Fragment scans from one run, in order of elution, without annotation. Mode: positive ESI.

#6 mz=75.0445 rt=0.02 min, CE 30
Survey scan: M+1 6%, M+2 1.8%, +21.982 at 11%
75.0445 = 100.0
57.0342 = 11.2
58.0294 = 2.4
58.0658 = 1.5
56.9654 = 1.0

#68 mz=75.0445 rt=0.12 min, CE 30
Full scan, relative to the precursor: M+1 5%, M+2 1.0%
75.0445 = 100.0
57.0341 = 9.4
56.9429 = 3.1
72.9376 = 2.8
58.0294 = 1.7
55.9349 = 1.0
58.0657 = 0.8

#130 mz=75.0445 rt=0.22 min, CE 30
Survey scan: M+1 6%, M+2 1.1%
75.0445 = 100.0
57.0341 = 9.5
58.0294 = 1.7
58.0657 = 0.9
56.9655 = 0.7

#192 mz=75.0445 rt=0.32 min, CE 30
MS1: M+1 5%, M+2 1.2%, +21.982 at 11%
75.0445 = 100.0
57.0341 = 8.5
58.0294 = 1.7
56.9653 = 1.1
58.0656 = 1.0

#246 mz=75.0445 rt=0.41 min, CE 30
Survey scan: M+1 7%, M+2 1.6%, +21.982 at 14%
75.0445 = 100.0
57.0342 = 9.1
58.0294 = 1.6
58.0658 = 1.0
56.9654 = 0.7

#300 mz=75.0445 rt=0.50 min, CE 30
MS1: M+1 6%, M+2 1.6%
75.0445 = 100.0
57.0341 = 9.4
58.0294 = 1.3
58.0657 = 0.9

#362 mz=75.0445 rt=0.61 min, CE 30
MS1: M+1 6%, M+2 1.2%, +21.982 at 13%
75.0445 = 100.0
57.0341 = 9.5
58.0293 = 1.5
58.0657 = 0.8
56.9654 = 0.7

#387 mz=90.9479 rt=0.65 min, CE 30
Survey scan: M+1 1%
72.9376 = 100.0
90.9480 = 47.0
65.0392 = 24.0
73.0472 = 16.0
56.9655 = 7.2
63.0329 = 5.2
73.0842 = 3.3

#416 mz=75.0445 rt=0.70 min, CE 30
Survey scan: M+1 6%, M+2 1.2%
75.0445 = 100.0
57.0341 = 8.4
58.0294 = 2.0
56.9654 = 1.2
58.0657 = 0.7

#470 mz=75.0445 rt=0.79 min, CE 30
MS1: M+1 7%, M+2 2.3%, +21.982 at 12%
75.0445 = 100.0
57.0342 = 12.3
58.0294 = 2.6
58.0659 = 1.4
56.9653 = 0.9
58.0374 = 0.7

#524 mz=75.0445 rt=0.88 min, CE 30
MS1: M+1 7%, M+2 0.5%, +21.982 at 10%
75.0445 = 100.0
57.0341 = 9.9
58.0294 = 1.9
58.0657 = 1.1
56.9653 = 0.8

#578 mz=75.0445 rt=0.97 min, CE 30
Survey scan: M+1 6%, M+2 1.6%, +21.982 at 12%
75.0445 = 100.0
57.0342 = 11.3
58.0295 = 2.1
58.0657 = 1.2
56.9654 = 0.9
58.0374 = 0.7

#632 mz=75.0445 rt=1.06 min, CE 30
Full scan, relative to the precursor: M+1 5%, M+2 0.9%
75.0445 = 100.0
57.0341 = 12.5
58.0658 = 3.8
58.0294 = 2.4
58.0373 = 0.9

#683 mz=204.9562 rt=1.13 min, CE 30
90.9769 = 100.0

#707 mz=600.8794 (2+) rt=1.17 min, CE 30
226.9506 = 100.0
158.9635 = 48.1
90.9769 = 40.4
362.9247 = 24.4
430.9120 = 20.3
294.9373 = 4.7
498.8991 = 4.3
566.8870 = 3.1

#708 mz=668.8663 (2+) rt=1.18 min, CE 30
226.9506 = 100.0
158.9635 = 39.7
362.9247 = 25.2
430.9120 = 22.4
498.8993 = 6.8
294.9378 = 5.5
566.8862 = 5.4
227.9539 = 3.2

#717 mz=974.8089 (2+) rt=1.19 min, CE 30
226.9504 = 100.0
430.9119 = 44.0
362.9246 = 36.7
158.9634 = 21.7
566.8860 = 16.1
498.8990 = 15.8
634.8726 = 8.2
294.9375 = 6.9
702.8599 = 5.8
770.8465 = 3.6
838.8342 = 3.3

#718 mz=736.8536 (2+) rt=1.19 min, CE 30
226.9505 = 100.0
158.9635 = 36.6
362.9246 = 26.8
430.9119 = 25.0
566.8860 = 8.1
498.8991 = 8.0
294.9376 = 5.5
634.8728 = 4.9
702.8600 = 4.3
227.9538 = 3.1

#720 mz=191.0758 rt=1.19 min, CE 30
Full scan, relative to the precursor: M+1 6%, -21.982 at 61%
191.0760 = 100.0
122.9241 = 1.4

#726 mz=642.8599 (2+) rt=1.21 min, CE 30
226.9506 = 100.0
242.9245 = 45.7
158.9635 = 34.7
90.9769 = 30.2
362.9247 = 25.8
430.9119 = 22.2
106.9506 = 20.5
174.9373 = 13.9
302.8890 = 11.3
378.8988 = 9.2
446.8857 = 8.0
370.8751 = 7.4
498.8997 = 6.6
438.8573 = 6.5

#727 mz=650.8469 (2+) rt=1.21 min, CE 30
242.9245 = 100.0
226.9506 = 44.1
106.9506 = 30.0
174.9374 = 24.4
378.8986 = 22.7
158.9635 = 20.6
90.9769 = 18.4
446.8864 = 8.8
362.9249 = 8.1
310.9112 = 7.7
379.0357 = 7.5
430.9116 = 5.0
191.0760 = 4.7
532.7627 = 4.5

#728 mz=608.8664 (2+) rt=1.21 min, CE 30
226.9506 = 100.0
90.9769 = 61.3
242.9246 = 44.6
158.9635 = 42.6
106.9507 = 25.3
362.9249 = 22.8
430.9119 = 19.9
174.9374 = 17.9
336.8593 = 13.4
378.8996 = 11.8
600.7529 = 11.5
438.8392 = 9.8
668.7404 = 8.0
786.7068 = 6.6

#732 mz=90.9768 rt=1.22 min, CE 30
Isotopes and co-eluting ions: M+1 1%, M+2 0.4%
68.5447 = 100.0
68.5485 = 83.6
62.9820 = 36.0
56.9799 = 34.4
74.7595 = 33.9
62.3797 = 30.8

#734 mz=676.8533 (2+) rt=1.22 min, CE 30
448.7676 = 100.0
550.7468 = 97.1
1086.6047 = 92.9
585.2637 = 87.9
534.7406 = 83.4
432.7939 = 82.5
634.7140 = 79.3
350.8331 = 78.1
440.7809 = 72.4
630.7044 = 68.9
1018.6087 = 66.9
492.7722 = 65.1
882.6413 = 64.9
483.7700 = 62.3

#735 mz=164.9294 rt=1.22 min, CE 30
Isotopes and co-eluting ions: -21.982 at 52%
164.9295 = 100.0
62.9823 = 17.2

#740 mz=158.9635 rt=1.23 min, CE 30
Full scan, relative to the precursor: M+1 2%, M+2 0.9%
90.9769 = 100.0
68.0818 = 4.7

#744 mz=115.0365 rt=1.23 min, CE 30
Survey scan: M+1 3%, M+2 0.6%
70.0657 = 100.0
115.0365 = 31.1
68.4706 = 26.8
96.8417 = 21.8
68.4666 = 12.0
102.6769 = 6.2
75.1835 = 5.2
57.3654 = 4.8
90.3505 = 4.7

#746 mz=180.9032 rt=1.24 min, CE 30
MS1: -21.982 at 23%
180.9032 = 100.0
69.0224 = 1.6
177.8858 = 0.6

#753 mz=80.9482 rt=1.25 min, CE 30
80.9482 = 100.0

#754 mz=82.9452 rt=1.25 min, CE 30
82.9452 = 100.0
68.9994 = 2.8
56.0500 = 0.6
78.1006 = 0.6

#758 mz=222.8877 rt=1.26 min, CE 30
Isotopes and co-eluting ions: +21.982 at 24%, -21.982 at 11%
164.9295 = 100.0
96.9220 = 35.6

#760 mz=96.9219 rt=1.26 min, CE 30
96.9220 = 100.0
69.1097 = 6.0
87.4386 = 1.6
59.7069 = 1.3

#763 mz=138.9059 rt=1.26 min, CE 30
80.9482 = 100.0

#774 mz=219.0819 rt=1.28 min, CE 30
219.0820 = 100.0
82.9452 = 93.4
159.0499 = 47.4
90.9769 = 29.4
177.0605 = 28.0
62.9823 = 8.8
86.9933 = 5.4
202.0554 = 2.9

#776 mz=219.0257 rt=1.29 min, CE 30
82.9452 = 100.0
90.9769 = 29.8
159.0499 = 21.8
177.0604 = 12.4
62.9823 = 4.2

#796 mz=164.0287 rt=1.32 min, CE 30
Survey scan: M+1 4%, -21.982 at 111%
120.0030 = 100.0
164.0287 = 65.5
62.9823 = 60.6
120.9659 = 8.0

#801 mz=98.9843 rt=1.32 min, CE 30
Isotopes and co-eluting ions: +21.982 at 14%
98.9843 = 100.0
81.0702 = 6.2
79.0546 = 1.1
55.0548 = 0.8

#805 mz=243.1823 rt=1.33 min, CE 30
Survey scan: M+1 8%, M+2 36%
104.1070 = 100.0
105.1101 = 3.2

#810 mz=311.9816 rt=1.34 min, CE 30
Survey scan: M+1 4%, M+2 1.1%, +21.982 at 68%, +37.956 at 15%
164.9294 = 100.0
214.0053 = 21.6
192.0235 = 7.3

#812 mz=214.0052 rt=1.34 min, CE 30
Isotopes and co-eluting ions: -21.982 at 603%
214.0054 = 100.0
195.9950 = 1.3
159.9953 = 0.7

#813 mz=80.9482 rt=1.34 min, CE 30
79.0546 = 100.0
80.9482 = 47.7
53.0393 = 29.0
65.0391 = 4.7
53.0029 = 4.4
66.0469 = 3.4

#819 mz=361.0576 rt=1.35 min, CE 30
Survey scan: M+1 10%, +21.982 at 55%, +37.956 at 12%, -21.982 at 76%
214.0054 = 100.0
215.0089 = 5.0

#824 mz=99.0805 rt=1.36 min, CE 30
81.0702 = 100.0
99.0806 = 19.8

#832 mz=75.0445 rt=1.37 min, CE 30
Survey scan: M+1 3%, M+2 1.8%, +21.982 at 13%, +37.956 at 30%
75.0445 = 100.0
57.0341 = 16.5
58.0294 = 4.8
58.0658 = 3.9
57.0534 = 2.6
59.0735 = 2.6
58.0374 = 1.4

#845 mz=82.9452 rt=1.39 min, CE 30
56.0501 = 100.0
82.9452 = 61.6
55.0548 = 31.5
53.0028 = 6.1

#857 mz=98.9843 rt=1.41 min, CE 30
98.9843 = 100.0
81.0702 = 6.6
79.0547 = 1.1
55.0548 = 0.9
69.0828 = 0.5

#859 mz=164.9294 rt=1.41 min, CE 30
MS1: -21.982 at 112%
164.9295 = 100.0
62.9823 = 15.1
120.0805 = 1.1

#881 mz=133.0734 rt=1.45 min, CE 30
91.0585 = 100.0
90.0552 = 57.3
88.0219 = 13.4
92.0594 = 7.7
102.0912 = 3.6
115.0693 = 3.2

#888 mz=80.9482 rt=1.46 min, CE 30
80.9482 = 100.0
79.0546 = 65.0
65.9941 = 19.8
53.0393 = 17.2
63.0069 = 5.9
66.0469 = 2.8
53.0028 = 2.8
65.0392 = 2.6

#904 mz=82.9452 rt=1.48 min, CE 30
82.9452 = 100.0
56.0501 = 92.9
55.0549 = 29.5
53.0028 = 7.7

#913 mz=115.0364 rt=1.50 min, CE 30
70.0657 = 100.0

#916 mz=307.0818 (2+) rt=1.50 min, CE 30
130.0495 = 100.0
84.0447 = 93.3
179.0478 = 68.5
76.0220 = 50.9
162.0214 = 47.5
231.0425 = 30.9
76.0397 = 22.6
233.0581 = 21.2
177.0322 = 21.1
355.0724 = 18.3
235.0196 = 12.6
288.8587 = 9.9
243.0422 = 9.8
144.0110 = 9.4

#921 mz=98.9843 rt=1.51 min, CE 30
98.9843 = 100.0
81.0702 = 11.5
79.0546 = 2.3
55.0549 = 1.5
57.0341 = 0.6

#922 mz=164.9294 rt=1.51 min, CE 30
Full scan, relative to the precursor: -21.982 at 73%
164.9294 = 100.0
62.9823 = 16.8
120.0804 = 1.0
69.0839 = 0.6

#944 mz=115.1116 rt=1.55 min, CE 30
70.0657 = 100.0

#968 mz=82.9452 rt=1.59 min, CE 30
56.0502 = 100.0
82.9453 = 70.5
55.0549 = 32.7
53.0028 = 8.5

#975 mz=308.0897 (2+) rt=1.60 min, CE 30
179.0478 = 100.0
76.0220 = 81.6
162.0213 = 72.0
233.0581 = 32.9
130.0495 = 31.6
308.0896 = 30.3
84.0447 = 30.0
144.0108 = 12.5
116.0163 = 9.9
245.0581 = 6.4
215.0473 = 5.4
170.0265 = 5.1
142.0317 = 5.1
291.0628 = 5.1

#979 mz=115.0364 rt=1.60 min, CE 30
70.0657 = 100.0

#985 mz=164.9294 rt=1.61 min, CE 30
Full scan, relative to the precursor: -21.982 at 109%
164.9294 = 100.0
62.9823 = 15.6
120.0806 = 1.3
69.0834 = 0.6
108.0442 = 0.6

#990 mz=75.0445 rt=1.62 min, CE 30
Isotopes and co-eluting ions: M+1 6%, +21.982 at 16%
75.0445 = 100.0
57.0341 = 23.4
58.0294 = 5.3
58.0658 = 3.5
58.0375 = 2.0
58.9957 = 1.6

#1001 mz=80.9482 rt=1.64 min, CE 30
79.0546 = 100.0
80.9482 = 72.7
53.0392 = 26.8
65.9941 = 15.7
63.0070 = 5.7
66.0469 = 4.3
65.0391 = 4.1
53.0028 = 3.3

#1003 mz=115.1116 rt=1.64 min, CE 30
70.0656 = 100.0
87.0443 = 3.2

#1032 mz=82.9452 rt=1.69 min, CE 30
56.0501 = 100.0
55.0549 = 38.2
82.9453 = 32.4
68.0353 = 11.3
53.0028 = 7.9

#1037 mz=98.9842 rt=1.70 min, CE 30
98.9843 = 100.0
81.0702 = 7.5
79.0546 = 1.2
55.0548 = 0.8

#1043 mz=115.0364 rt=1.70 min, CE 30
70.0656 = 100.0
87.0443 = 3.0

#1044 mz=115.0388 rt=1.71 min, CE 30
70.0656 = 100.0
87.0443 = 3.1

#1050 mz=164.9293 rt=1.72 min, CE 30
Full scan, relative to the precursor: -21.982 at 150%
164.9295 = 100.0
62.9823 = 16.2
120.0805 = 1.6
138.0543 = 0.8
108.0443 = 0.7

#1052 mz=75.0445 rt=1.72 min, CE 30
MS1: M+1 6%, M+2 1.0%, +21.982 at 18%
75.0445 = 100.0
57.0341 = 26.0
58.0294 = 5.3
58.0658 = 3.0
58.0375 = 1.5
58.9956 = 0.9

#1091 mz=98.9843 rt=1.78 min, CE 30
98.9843 = 100.0
81.0703 = 9.4
79.0547 = 1.6
55.0549 = 1.3

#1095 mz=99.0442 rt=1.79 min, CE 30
81.0702 = 100.0
79.0546 = 17.9
55.0549 = 13.7
99.0441 = 6.6

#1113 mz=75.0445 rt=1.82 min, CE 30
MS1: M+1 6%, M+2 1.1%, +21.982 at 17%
75.0445 = 100.0
57.0342 = 23.5
58.0294 = 4.0
58.0658 = 2.7
58.0375 = 1.3
58.9956 = 0.9

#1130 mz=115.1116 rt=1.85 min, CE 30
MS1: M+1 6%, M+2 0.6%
70.0656 = 100.0

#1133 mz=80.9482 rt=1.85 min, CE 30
79.0546 = 100.0
65.9941 = 30.4
53.0392 = 24.7
80.9482 = 13.4
63.0070 = 10.8
65.0391 = 4.8
53.0028 = 4.0

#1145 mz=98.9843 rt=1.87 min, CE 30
98.9843 = 100.0
81.0702 = 10.8
79.0546 = 1.8
55.0549 = 1.6
82.0735 = 0.7

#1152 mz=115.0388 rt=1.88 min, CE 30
70.0656 = 100.0
87.0444 = 3.1

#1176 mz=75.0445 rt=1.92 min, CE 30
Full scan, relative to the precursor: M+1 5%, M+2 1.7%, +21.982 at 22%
75.0445 = 100.0
57.0341 = 24.8
58.0293 = 4.9
58.0658 = 2.6
58.0375 = 1.6
58.9956 = 1.5
68.6518 = 1.2

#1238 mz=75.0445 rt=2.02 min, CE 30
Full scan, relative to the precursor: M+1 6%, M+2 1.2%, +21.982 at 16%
75.0445 = 100.0
57.0342 = 23.4
58.0294 = 3.9
58.0657 = 2.7
58.9956 = 1.3
58.0375 = 1.2
69.0826 = 1.0

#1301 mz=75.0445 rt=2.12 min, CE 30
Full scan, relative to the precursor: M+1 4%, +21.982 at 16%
75.0445 = 100.0
57.0342 = 26.1
58.0294 = 4.5
58.0658 = 2.7
58.0375 = 1.6
58.9955 = 1.4
69.0841 = 0.8

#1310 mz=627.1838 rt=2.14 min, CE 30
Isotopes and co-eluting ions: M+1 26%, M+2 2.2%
174.0380 = 100.0
325.0866 = 15.0

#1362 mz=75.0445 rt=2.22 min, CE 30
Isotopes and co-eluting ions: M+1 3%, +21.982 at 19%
75.0445 = 100.0
57.0342 = 21.3
58.0294 = 3.2
58.0658 = 1.9
58.9956 = 1.9
58.0375 = 0.9
56.9653 = 0.8

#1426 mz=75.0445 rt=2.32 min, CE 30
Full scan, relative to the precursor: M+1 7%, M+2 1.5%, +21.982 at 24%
75.0445 = 100.0
57.0341 = 21.9
58.0294 = 3.8
58.9956 = 3.7
58.0657 = 2.5
58.0374 = 1.2
56.9654 = 0.8

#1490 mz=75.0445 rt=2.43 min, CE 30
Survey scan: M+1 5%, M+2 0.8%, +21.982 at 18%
75.0445 = 100.0
57.0341 = 26.6
58.9956 = 6.6
58.0294 = 4.8
58.0658 = 3.4
68.1866 = 2.3
58.0375 = 1.8
56.9654 = 1.7

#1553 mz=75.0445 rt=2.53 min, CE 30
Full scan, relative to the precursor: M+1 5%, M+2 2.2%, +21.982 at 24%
75.0445 = 100.0
57.0341 = 26.0
58.9956 = 14.8
58.0294 = 4.7
58.0658 = 2.4
56.9654 = 2.1
58.0374 = 1.0

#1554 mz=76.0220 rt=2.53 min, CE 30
58.9956 = 100.0
76.0220 = 31.8
58.0657 = 20.0
58.0293 = 19.4
58.0374 = 7.0
59.0735 = 3.1

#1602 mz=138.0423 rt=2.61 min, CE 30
111.0380 = 100.0
120.0384 = 92.4
95.0434 = 72.0
110.0349 = 44.1
95.0493 = 37.1
96.0446 = 36.0
121.0283 = 30.7
94.0401 = 29.8

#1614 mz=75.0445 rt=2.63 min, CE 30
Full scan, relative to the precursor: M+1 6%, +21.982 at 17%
75.0445 = 100.0
57.0341 = 23.9
58.0294 = 3.9
58.0657 = 2.3
56.9655 = 2.0
58.9956 = 1.4
58.0374 = 1.3

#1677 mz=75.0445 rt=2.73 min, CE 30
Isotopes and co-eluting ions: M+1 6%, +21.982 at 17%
75.0445 = 100.0
57.0341 = 20.8
58.0294 = 3.4
58.0658 = 2.4
56.9655 = 1.3
58.0375 = 1.3
58.9956 = 0.8

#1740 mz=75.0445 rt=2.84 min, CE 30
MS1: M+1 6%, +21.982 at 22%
75.0445 = 100.0
57.0341 = 25.4
58.0294 = 5.4
58.0658 = 3.1
56.9654 = 2.0
58.0374 = 1.4
58.9956 = 1.2

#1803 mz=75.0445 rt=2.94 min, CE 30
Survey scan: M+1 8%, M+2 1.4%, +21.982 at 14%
75.0445 = 100.0
57.0341 = 21.4
58.0294 = 3.8
58.0658 = 2.6
56.9654 = 1.3
58.0374 = 1.3

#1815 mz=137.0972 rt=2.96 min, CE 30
110.0349 = 100.0
119.0350 = 94.8
94.0402 = 69.6

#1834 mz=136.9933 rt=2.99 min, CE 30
110.0348 = 100.0
119.0350 = 77.3
94.0402 = 73.3

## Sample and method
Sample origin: Homo sapiens
Run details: method: positive mode, HSS T3 reversed phase; strain: RKO; material: colorectal cancer cells; treatment: nicotinamide 10 mM for 6 h, then pyruvate deprivation; time: 72 h pyruvate deprivation; chromatography: Reversed phase; ACQUITY UPLC HSS T3 (100 x 2.1mm,1.8um)
Title: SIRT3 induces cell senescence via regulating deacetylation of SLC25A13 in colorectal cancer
